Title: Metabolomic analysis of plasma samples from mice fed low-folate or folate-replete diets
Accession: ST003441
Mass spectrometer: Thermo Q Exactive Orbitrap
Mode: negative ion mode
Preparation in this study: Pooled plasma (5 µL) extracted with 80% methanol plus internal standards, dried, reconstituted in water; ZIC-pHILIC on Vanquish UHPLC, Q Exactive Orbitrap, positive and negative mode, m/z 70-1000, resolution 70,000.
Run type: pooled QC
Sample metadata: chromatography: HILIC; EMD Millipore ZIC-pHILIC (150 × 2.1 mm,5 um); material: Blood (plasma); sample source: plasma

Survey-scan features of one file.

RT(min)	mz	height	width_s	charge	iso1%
11.01	236.989	6.5e5	12	-	-
11.01	89.025	3.7e5	124	-	-
11.01	235.992	1.7e5	12	-	-
11.03	115.004	8.0e5	12	1	4
11.03	314.966	2.3e5	12	1	13
11.11	91.022	5.2e5	6	-	-
11.13	174.947	2.7e5	39	-	-
11.15	172.958	4.9e6	17	-	-
11.15	96.970	4.7e5	23	-	-
11.15	121.030	3.1e5	36	-	-
11.15	252.925	1.4e5	31	-	-
11.19	234.914	1.9e5	31	-	-
11.21	91.022	4.5e5	5	-	-
11.27	194.906	9.1e5	5	-	-
11.27	116.929	2.7e5	5	-	-
11.27	272.884	2.3e5	5	-	-
11.33	94.981	4.6e6	8	-	-
11.35	135.030	7.7e5	14	1	4
11.45	94.981	4.3e6	8	-	-
11.47	172.958	5.0e6	19	1	0
11.51	121.030	2.9e5	16	-	-
11.55	425.082	3.9e5	11	1	16
11.65	91.022	4.7e5	16	-	-
11.65	115.077	2.5e5	16	-	-
11.67	172.958	4.9e6	20	-	-
11.67	154.948	2.5e6	42	-	-
11.75	94.981	4.4e6	4	-	-
11.81	149.010	9.2e5	11	1	5
11.83	94.981	4.3e6	17	-	-
11.85	166.055	1.5e6	64	-	-
11.89	91.022	4.2e5	7	-	-
11.93	230.998	1.9e6	14	1	8
11.97	199.970	1.5e6	14	1	3
11.97	203.977	1.5e5	14	-	-
12.03	172.958	4.8e6	10	-	-
12.07	91.022	5.0e5	11	-	-
12.09	76.970	5.3e5	32	-	-
12.17	288.950	2.4e5	17	-	-
12.19	94.981	4.3e6	23	-	-
12.19	91.022	5.0e5	12	-	-
